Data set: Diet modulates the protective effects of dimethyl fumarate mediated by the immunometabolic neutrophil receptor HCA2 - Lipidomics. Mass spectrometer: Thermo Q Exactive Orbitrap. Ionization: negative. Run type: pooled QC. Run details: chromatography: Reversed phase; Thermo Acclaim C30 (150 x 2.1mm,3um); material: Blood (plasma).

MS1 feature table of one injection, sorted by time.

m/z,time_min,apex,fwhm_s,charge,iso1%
480.793,1.25,3.7e5,8,-,-
508.793,1.25,3.7e5,8,-,-
532.717,1.25,3.7e5,8,-,-
574.784,1.25,3.6e5,8,-,-
624.711,1.25,3.5e5,8,-,-
634.739,1.25,3.5e5,8,-,-
538.663,1.25,3.5e5,8,-,-
1387.741,1.25,3.4e5,10,1,77
564.755,1.25,3.4e5,8,-,-
470.765,1.25,3.2e5,8,-,-
502.848,1.25,3.1e5,8,-,-
600.705,1.25,3.0e5,8,-,-
1343.715,1.25,3.0e5,10,-,-
644.769,1.25,2.6e5,8,-,-
554.726,1.25,2.6e5,8,-,-
568.749,1.25,2.4e5,8,-,-
586.810,1.25,2.2e5,5,-,-
640.685,1.25,2.2e5,8,-,-
1565.847,1.25,2.0e5,10,-,-
1609.873,1.25,1.9e5,10,-,-
1445.699,1.25,1.7e5,10,-,-
524.767,1.25,1.3e5,8,-,-
1401.673,1.25,1.2e5,10,-,-
1403.669,1.25,1.1e5,10,-,-
594.535,1.28,6.0e5,8,-,-
806.402,1.28,5.5e5,8,-,-
488.736,1.28,5.3e5,8,-,-
636.520,1.28,4.9e5,8,-,-
534.579,1.28,4.4e5,8,-,-
1432.774,1.28,4.1e5,10,1,52
522.599,1.28,3.9e5,8,-,-
1475.793,1.28,3.8e5,16,1,65
476.621,1.28,3.7e5,8,-,-
395.095,1.28,3.4e5,17,-,-
1255.662,1.28,2.5e5,10,1,60
464.641,1.28,2.4e5,8,-,-
1652.903,1.28,2.3e5,10,-,-
364.023,1.28,2.0e5,8,-,-
1535.752,1.28,1.7e5,10,-,-
484.652,1.28,1.7e5,8,-,-
